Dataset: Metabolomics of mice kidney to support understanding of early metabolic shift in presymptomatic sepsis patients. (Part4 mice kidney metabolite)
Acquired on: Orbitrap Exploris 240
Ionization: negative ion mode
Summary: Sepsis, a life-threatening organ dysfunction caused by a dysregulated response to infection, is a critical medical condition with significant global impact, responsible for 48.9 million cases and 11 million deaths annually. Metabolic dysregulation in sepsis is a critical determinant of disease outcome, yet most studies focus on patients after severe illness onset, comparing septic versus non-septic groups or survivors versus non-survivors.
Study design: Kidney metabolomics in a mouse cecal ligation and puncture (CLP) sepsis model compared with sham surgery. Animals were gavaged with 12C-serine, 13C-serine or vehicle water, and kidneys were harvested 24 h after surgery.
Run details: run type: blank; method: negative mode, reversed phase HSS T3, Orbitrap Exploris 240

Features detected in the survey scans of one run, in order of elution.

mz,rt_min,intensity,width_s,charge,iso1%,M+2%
197.924,7.90,4.1e4,11,-,-,-
283.856,7.90,3.9e4,12,-,-,-
171.932,7.90,3.3e4,7,-,-,-
269.877,7.90,3.2e4,7,-,-,-
305.870,7.90,3.2e4,6,-,-,-
206.966,7.90,3.2e4,14,-,-,-
197.808,7.90,2.8e4,7,-,-,-
157.863,7.90,2.8e4,3,-,-,-
386.860,7.92,4.0e4,34,-,-,-
222.901,7.92,3.7e4,12,-,-,-
176.909,7.92,3.7e4,15,-,-,-
330.899,7.92,3.2e4,36,-,-,-
155.897,7.92,2.6e4,5,-,-,-
452.923,7.93,5.6e4,80,-,-,-
198.932,7.93,5.5e4,76,-,-,-
193.857,7.93,5.3e4,16,-,-,-
237.873,7.93,4.9e4,12,-,-,-
341.179,7.93,4.1e4,8,-,-,-
295.882,7.93,3.4e4,9,-,-,-
321.872,7.93,3.1e4,12,-,-,-
121.913,7.93,3.0e4,12,-,-,-
476.831,7.94,5.4e4,60,-,-,-
260.917,7.94,4.3e4,83,-,-,-
690.749,7.94,3.4e4,23,-,-,-
199.887,7.95,3.2e4,5,-,-,-
172.894,7.95,3.1e4,14,-,-,-
579.810,7.95,3.1e4,7,-,-,-
422.034,7.96,1.3e5,3,-,-,-
455.088,7.96,1.1e5,3,-,-,-
496.057,7.96,1.1e5,3,-,-,-
383.072,7.96,1.1e5,3,-,-,-
607.019,7.96,9.8e4,3,-,-,-
502.093,7.96,8.6e4,3,-,-,-
574.073,7.96,7.4e4,3,-,-,-
309.171,7.96,6.2e4,5,-,-,-
548.798,7.96,4.7e4,31,-,-,-
489.826,7.96,3.0e4,28,-,-,-
414.090,7.97,1.4e5,3,-,-,-
239.067,7.97,1.2e5,3,-,-,-
675.006,7.97,1.2e5,3,-,-,-
416.045,7.97,9.3e4,3,-,-,-
180.067,7.97,7.2e4,3,-,-,-
203.087,7.97,7.0e4,15,-,-,-
326.188,7.97,4.6e4,22,-,-,-
257.920,7.97,4.0e4,38,-,-,-
524.774,7.97,3.5e4,14,-,-,-
100.953,7.97,3.4e4,10,-,-,-
203.074,7.97,3.1e4,28,-,-,-
435.206,7.98,8.2e4,4,-,-,-
437.096,7.98,4.8e4,3,-,-,-
474.781,7.98,3.8e4,12,-,-,-
147.939,7.98,3.3e4,10,-,-,-
318.798,7.98,3.1e4,14,-,-,-
231.871,7.98,2.5e4,5,-,-,-
541.824,7.99,3.3e4,9,-,-,-
312.172,7.99,3.1e4,9,-,-,-
204.018,8.00,4.5e4,47,-,-,-
294.869,8.00,3.7e4,44,-,-,-
480.811,8.00,3.4e4,7,-,-,-
672.780,8.00,2.5e4,6,-,-,-
161.045,8.00,2.4e4,4,-,-,-
195.139,8.01,1.3e5,3,-,-,-
416.077,8.01,5.1e4,3,-,-,-
358.841,8.01,4.1e4,80,-,-,-
250.884,8.01,3.5e4,11,-,-,-
355.849,8.01,3.2e4,4,-,-,-
218.952,8.01,2.9e4,9,-,-,-
121.905,8.03,1.1e5,49,-,-,-
241.914,8.03,1.1e5,6,-,-,-
176.875,8.03,7.7e4,3,-,-,-
397.138,8.03,6.5e4,39,-,-,-
222.841,8.03,5.6e4,20,-,-,-
259.872,8.03,5.1e4,63,-,-,-
143.914,8.03,5.1e4,64,-,-,-
413.195,8.03,4.0e4,16,-,-,-
199.851,8.03,3.9e4,5,-,-,-
115.903,8.03,3.2e4,5,-,-,-
744.784,8.03,2.9e4,6,-,-,-
229.862,8.03,2.9e4,5,-,-,-
99.962,8.03,2.8e4,3,-,-,-
197.808,8.03,2.6e4,7,-,-,-
473.996,8.04,5.0e4,9,-,-,-
386.860,8.04,3.2e4,9,-,-,-
321.872,8.04,2.6e4,5,-,-,-
495.792,8.04,2.4e4,3,-,-,-
194.082,8.05,9.0e4,3,-,-,-
556.764,8.05,4.8e4,69,-,-,-
619.767,8.05,4.1e4,28,-,-,-
436.132,8.05,3.2e4,5,-,-,-
380.922,8.05,3.1e4,4,-,-,-
288.937,8.05,2.9e4,6,-,-,-
353.849,8.06,5.1e4,37,-,-,-
678.796,8.06,4.0e4,5,-,-,-
266.896,8.06,3.6e4,5,-,-,-
464.880,8.06,3.5e4,56,-,-,-
172.909,8.06,3.3e4,22,-,-,-
328.890,8.06,3.0e4,7,-,-,-
488.778,8.06,2.8e4,7,-,-,-
669.749,8.06,2.5e4,7,-,-,-
686.752,8.07,6.6e4,45,-,-,-
487.994,8.07,6.3e4,5,-,-,-
554.719,8.07,5.7e4,35,-,-,-
161.894,8.07,3.2e4,7,-,-,-
114.949,8.07,3.2e4,6,-,-,-
186.934,8.07,3.0e4,9,-,-,-
793.690,8.07,2.8e4,11,-,-,-
325.906,8.08,3.4e4,28,-,-,-
330.899,8.08,3.3e4,10,-,-,-
464.163,8.08,2.5e4,7,-,-,-
601.323,8.09,9.5e4,3,-,-,-
223.901,8.09,8.3e4,5,-,-,-
470.838,8.09,6.1e4,41,-,-,-
339.807,8.09,4.7e4,47,-,-,-
295.882,8.09,3.8e4,46,-,-,-
489.824,8.09,3.4e4,3,-,-,-
350.858,8.09,3.1e4,7,-,-,-
362.049,8.10,1.2e5,3,-,-,-
369.986,8.10,8.6e4,3,-,-,-
336.007,8.10,6.0e4,3,-,-,-
182.902,8.10,3.3e4,18,-,-,-
175.942,8.10,3.1e4,15,-,-,-
124.891,8.10,2.6e4,6,-,-,-
778.712,8.10,2.6e4,7,-,-,-
215.922,8.10,2.5e4,5,-,-,-
309.171,8.11,7.0e4,3,-,-,-
439.888,8.11,6.9e4,48,-,-,-
325.833,8.11,5.1e4,52,-,-,-
403.021,8.11,4.8e4,3,-,-,-
121.913,8.11,3.8e4,17,-,-,-
147.939,8.11,3.4e4,10,-,-,-
227.165,8.12,1.1e5,3,-,-,-
594.837,8.12,3.9e4,16,-,-,-
178.911,8.12,3.8e4,11,-,-,-
756.740,8.12,3.2e4,9,-,-,-
340.203,8.12,2.7e4,7,-,-,-
573.789,8.12,2.5e4,9,-,-,-
457.311,8.13,1.1e5,3,-,-,-
371.901,8.13,9.0e4,83,-,-,-
530.867,8.13,7.2e4,45,-,-,-
617.766,8.13,3.0e4,5,-,-,-
302.874,8.13,2.7e4,20,-,-,-
601.762,8.15,6.0e4,72,1,47,-
199.887,8.15,3.8e4,9,-,-,-
75.009,8.15,3.6e4,9,-,-,-
266.896,8.15,3.1e4,4,-,-,-
147.935,8.15,3.0e4,4,-,-,-
324.835,8.16,3.8e4,43,-,-,-
624.707,8.16,3.7e4,46,-,-,-
418.846,8.16,2.8e4,9,-,-,-
261.881,8.16,2.5e4,5,-,-,-
544.819,8.17,5.1e4,51,-,-,-
610.810,8.17,4.9e4,66,-,-,-
285.853,8.17,3.5e4,7,-,-,-
157.863,8.17,2.9e4,13,-,-,-
688.752,8.18,6.2e4,76,-,-,-
160.893,8.18,3.0e4,11,-,-,-
155.897,8.18,3.0e4,12,-,-,-
766.695,8.18,2.6e4,9,-,-,-
184.856,8.19,8.0e4,39,-,-,-
219.951,8.19,7.7e4,13,-,-,-
346.863,8.19,4.6e4,22,-,-,-
355.158,8.19,4.0e4,4,-,-,-
374.132,8.19,3.7e4,16,-,-,-
519.778,8.19,3.3e4,33,-,-,-
248.922,8.19,2.6e4,5,-,-,-
489.825,8.20,3.8e4,10,-,-,-
426.828,8.20,3.4e4,7,-,-,-
114.949,8.20,2.8e4,4,-,-,-
128.871,8.20,2.6e4,9,-,-,-
792.690,8.21,1.0e5,48,-,-,-
308.864,8.21,3.1e4,3,-,-,-
669.749,8.21,3.0e4,9,-,-,-
539.825,8.21,2.8e4,7,-,-,-
295.137,8.22,5.0e4,5,-,-,-
242.082,8.22,4.9e4,3,-,-,-
191.932,8.22,4.3e4,26,-,-,-
278.890,8.22,3.9e4,37,-,-,-
186.853,8.22,3.6e4,45,-,-,-
437.222,8.22,3.5e4,7,-,-,-
205.014,8.23,5.6e4,84,-,-,-
162.893,8.23,4.7e4,45,-,-,-
250.884,8.23,4.6e4,26,-,-,-
611.717,8.23,3.5e4,10,-,-,-
119.033,8.23,3.4e4,20,-,-,-
474.780,8.23,3.0e4,5,-,-,-
148.939,8.23,2.8e4,12,-,-,-
462.805,8.24,7.5e4,102,-,-,-
326.188,8.24,4.2e4,26,-,-,-
464.803,8.24,4.1e4,25,-,-,-
690.750,8.24,3.1e4,14,-,-,-
179.903,8.24,2.6e4,4,-,-,-
679.704,8.24,2.6e4,6,-,-,-
458.862,8.25,4.9e4,23,-,-,-
747.692,8.25,4.1e4,46,-,-,-
386.860,8.25,3.8e4,5,-,-,-
488.779,8.25,3.4e4,5,-,-,-
227.901,8.25,3.3e4,36,-,-,-
146.884,8.25,3.1e4,20,-,-,-
185.875,8.25,2.8e4,5,-,-,-
306.908,8.25,2.7e4,12,-,-,-
756.739,8.25,2.4e4,10,-,-,-
193.857,8.27,7.1e4,47,-,-,-
676.797,8.27,6.0e4,76,-,-,-
654.805,8.27,3.8e4,15,-,-,-
212.921,8.27,3.7e4,43,-,-,-
524.776,8.27,3.5e4,11,-,-,-
573.789,8.27,2.6e4,14,-,-,-
470.979,8.28,1.1e5,3,-,-,-
620.763,8.28,1.0e5,66,-,-,-
328.904,8.28,9.5e4,53,-,-,-
533.774,8.28,8.7e4,80,-,-,-
592.836,8.28,7.0e4,47,-,-,-
456.006,8.28,5.9e4,3,-,-,-
187.098,8.28,3.3e4,10,-,-,-
126.905,8.28,3.2e4,15,-,-,-
186.934,8.28,2.8e4,16,-,-,-
388.874,8.29,1.1e5,66,-,-,-
223.901,8.29,8.4e4,11,-,-,-
288.936,8.29,4.5e4,20,-,-,-
102.957,8.29,4.0e4,101,-,-,-
266.896,8.29,3.1e4,9,-,-,-
308.863,8.29,3.0e4,3,-,-,-
290.890,8.29,3.0e4,5,-,-,-
403.849,8.29,2.8e4,26,-,-,-
324.908,8.29,2.5e4,4,-,-,-
302.912,8.30,5.7e4,41,-,-,-
197.924,8.30,4.1e4,19,-,-,-
120.908,8.30,4.1e4,33,-,-,-
402.867,8.30,3.8e4,41,-,-,-
251.938,8.30,3.3e4,12,-,-,-
115.903,8.30,3.1e4,14,-,-,-
216.870,8.30,3.0e4,20,-,-,-
239.870,8.30,2.6e4,5,-,-,-
257.176,8.31,6.2e4,3,-,-,-
471.837,8.31,5.4e4,68,-,-,-
152.978,8.31,3.3e4,7,-,-,-
344.864,8.31,2.8e4,11,-,-,-
183.848,8.32,1.4e5,49,-,-,-
446.906,8.32,7.1e4,47,-,-,-
330.899,8.32,3.8e4,12,-,-,-
672.779,8.32,3.4e4,16,-,-,-
305.870,8.32,3.1e4,36,-,-,-
89.005,8.32,2.9e4,6,-,-,-
483.792,8.32,2.7e4,10,-,-,-
223.901,8.33,8.6e4,7,-,-,-
343.212,8.33,3.6e4,3,-,-,-
541.824,8.33,3.1e4,9,-,-,-
514.893,8.34,6.4e4,22,-,-,-
660.823,8.34,5.8e4,58,-,-,-
190.934,8.34,5.1e4,69,-,-,-
657.749,8.34,4.2e4,69,-,-,-
542.822,8.35,8.5e4,67,-,-,-
171.886,8.35,4.9e4,45,-,-,-
238.858,8.35,4.0e4,10,-,-,-
436.132,8.35,4.0e4,38,-,-,-
197.808,8.35,3.9e4,18,-,-,-
218.952,8.35,2.6e4,5,-,-,-
670.779,8.36,6.3e4,47,-,-,-
508.875,8.36,5.3e4,52,-,-,-
312.172,8.36,3.4e4,22,-,-,-
327.831,8.36,3.3e4,39,-,-,-
157.863,8.36,3.3e4,7,-,-,-
474.192,8.36,2.5e4,13,-,-,-
142.929,8.37,1.3e5,3,-,-,-
83.931,8.37,1.3e5,3,-,-,-
237.931,8.37,1.0e5,7,-,-,-
175.962,8.37,9.6e4,9,-,-,-
515.823,8.37,9.3e4,9,-,-,-
350.858,8.37,8.2e4,9,-,-,-
262.858,8.37,8.0e4,11,-,-,-
163.978,8.37,7.1e4,10,-,-,-
136.902,8.37,6.6e4,43,-,-,-
86.947,8.37,6.4e4,51,-,-,-
131.935,8.37,6.2e4,7,-,-,-
527.808,8.37,6.0e4,18,-,-,-
362.941,8.37,5.7e4,57,-,-,-
136.892,8.37,5.3e4,60,-,-,-
235.827,8.37,5.2e4,22,-,-,-
197.924,8.37,4.7e4,25,-,-,-
582.881,8.37,4.6e4,46,-,-,-
199.900,8.37,4.5e4,46,-,-,-
87.925,8.37,4.4e4,38,-,-,-
124.891,8.37,4.3e4,14,-,-,-
321.872,8.37,3.8e4,17,-,-,-
369.877,8.37,3.6e4,11,-,-,-
178.961,8.37,3.6e4,9,-,-,-
343.893,8.37,3.4e4,57,-,-,-
425.170,8.37,3.3e4,14,-,-,-
206.966,8.37,3.2e4,25,-,-,-
147.935,8.37,3.2e4,12,-,-,-
136.984,8.37,3.1e4,9,-,-,-
336.879,8.37,2.8e4,7,-,-,-
388.889,8.37,2.6e4,6,-,-,-
493.819,8.37,2.6e4,5,-,-,-
199.894,8.37,2.5e4,4,-,-,-
534.805,8.39,1.1e5,64,-,-,-
190.888,8.39,3.8e4,47,-,-,-
203.074,8.39,3.3e4,19,-,-,-
579.811,8.39,3.2e4,5,-,-,-
477.778,8.39,2.9e4,4,-,-,-
141.936,8.39,2.5e4,9,-,-,-
219.845,8.40,5.2e4,28,-,-,-
437.222,8.40,4.2e4,3,-,-,-
294.880,8.40,3.7e4,28,-,-,-
191.946,8.40,3.3e4,27,-,-,-
242.887,8.41,8.7e4,27,-,-,-
226.900,8.41,8.2e4,38,-,-,-
191.860,8.41,7.3e4,46,-,-,-
263.866,8.41,4.8e4,32,-,-,-
678.796,8.41,4.7e4,19,-,-,-
342.825,8.41,4.0e4,10,-,-,-
482.811,8.41,3.7e4,5,-,-,-
132.960,8.41,2.7e4,5,-,-,-
324.908,8.41,2.6e4,16,-,-,-
378.918,8.42,1.4e5,73,-,-,-
443.831,8.42,1.3e5,80,-,-,-
180.906,8.42,9.9e4,47,-,-,-
589.761,8.42,6.3e4,46,-,-,-
622.707,8.42,6.2e4,61,-,-,-
375.843,8.42,6.1e4,60,-,-,-
497.849,8.42,5.9e4,41,1,45,-
324.881,8.42,5.5e4,59,-,-,-
294.953,8.42,5.5e4,62,-,-,-
505.801,8.42,5.3e4,34,-,-,-
197.902,8.42,5.1e4,43,-,-,-
216.883,8.42,4.6e4,65,-,-,-
414.851,8.42,4.4e4,41,-,-,-
130.940,8.42,3.6e4,51,-,-,-
155.897,8.42,3.6e4,26,-,-,-
550.799,8.42,3.2e4,3,-,-,-
405.848,8.42,3.0e4,8,-,-,-
591.761,8.42,3.0e4,9,-,-,-
355.849,8.42,2.9e4,6,-,-,-
232.840,8.42,2.7e4,5,-,-,-
182.902,8.42,2.6e4,8,-,-,-
240.872,8.43,1.3e5,48,-,-,-
286.051,8.43,1.0e5,3,-,-,-
498.784,8.43,7.6e4,7,-,-,-
103.920,8.43,5.0e4,25,-,-,-
141.913,8.43,4.7e4,58,-,-,-
222.901,8.43,4.7e4,45,-,-,-
365.884,8.43,3.9e4,19,-,-,-
297.925,8.43,3.1e4,10,-,-,-
728.810,8.43,3.1e4,9,-,-,-
223.902,8.44,1.3e5,25,-,-,-
114.918,8.44,1.2e5,48,-,-,-
488.828,8.44,1.1e5,63,-,-,-
656.715,8.44,1.0e5,30,-,-,-
207.931,8.44,9.1e4,9,-,-,-
125.899,8.44,7.8e4,46,-,-,-
106.944,8.44,7.3e4,7,-,-,-
660.710,8.44,7.1e4,8,-,-,-
406.862,8.44,6.5e4,7,-,-,-
223.951,8.44,6.4e4,3,-,-,-
500.784,8.44,6.4e4,8,-,-,-
121.923,8.44,4.7e4,34,-,-,-
143.932,8.44,4.2e4,55,-,-,-
597.790,8.44,3.8e4,6,-,-,-
146.884,8.44,3.8e4,22,-,-,-
372.901,8.44,3.7e4,12,-,-,-
171.932,8.44,3.2e4,6,-,-,-
418.845,8.44,3.1e4,9,-,-,-
522.776,8.44,2.9e4,16,-,-,-
306.860,8.44,2.5e4,6,-,-,-
455.786,8.44,2.5e4,10,-,-,-
162.934,8.45,3.7e4,17,-,-,-
346.863,8.45,3.6e4,22,-,-,-
488.778,8.45,3.1e4,7,-,-,-
84.991,8.45,2.8e4,7,-,-,-
195.811,8.45,2.7e4,6,-,-,-
440.887,8.46,7.0e4,47,-,-,-
269.877,8.46,5.4e4,40,-,-,-
517.779,8.46,3.7e4,20,-,-,-
324.835,8.46,3.7e4,3,-,-,-
210.867,8.46,3.7e4,29,-,-,-
669.750,8.46,2.9e4,8,-,-,-
328.891,8.46,2.8e4,8,-,-,-
641.776,8.46,2.4e4,11,-,-,-
299.234,8.47,9.0e4,3,-,-,-
224.909,8.47,3.5e4,4,-,-,-
446.832,8.47,2.9e4,7,-,-,-
386.860,8.47,2.6e4,7,-,-,-
518.831,8.47,2.5e4,4,-,-,-
216.870,8.48,3.4e4,9,-,-,-
172.893,8.48,3.0e4,5,-,-,-
611.718,8.48,2.7e4,4,-,-,-
185.845,8.49,1.0e5,64,-,-,-
237.873,8.49,6.9e4,47,-,-,-
387.286,8.49,6.8e4,3,-,-,-
256.867,8.49,4.4e4,45,-,-,-
793.691,8.49,3.7e4,3,-,-,-
251.938,8.49,3.3e4,14,-,-,-
306.908,8.49,3.2e4,14,-,-,-
417.849,8.49,3.1e4,10,-,-,-
204.974,8.49,3.1e4,10,-,-,-
147.939,8.49,2.7e4,6,-,-,-
401.122,8.51,1.0e5,4,-,-,-
245.887,8.51,6.6e4,62,-,-,-
411.078,8.51,5.1e4,3,-,-,-
479.065,8.51,4.8e4,3,-,-,-
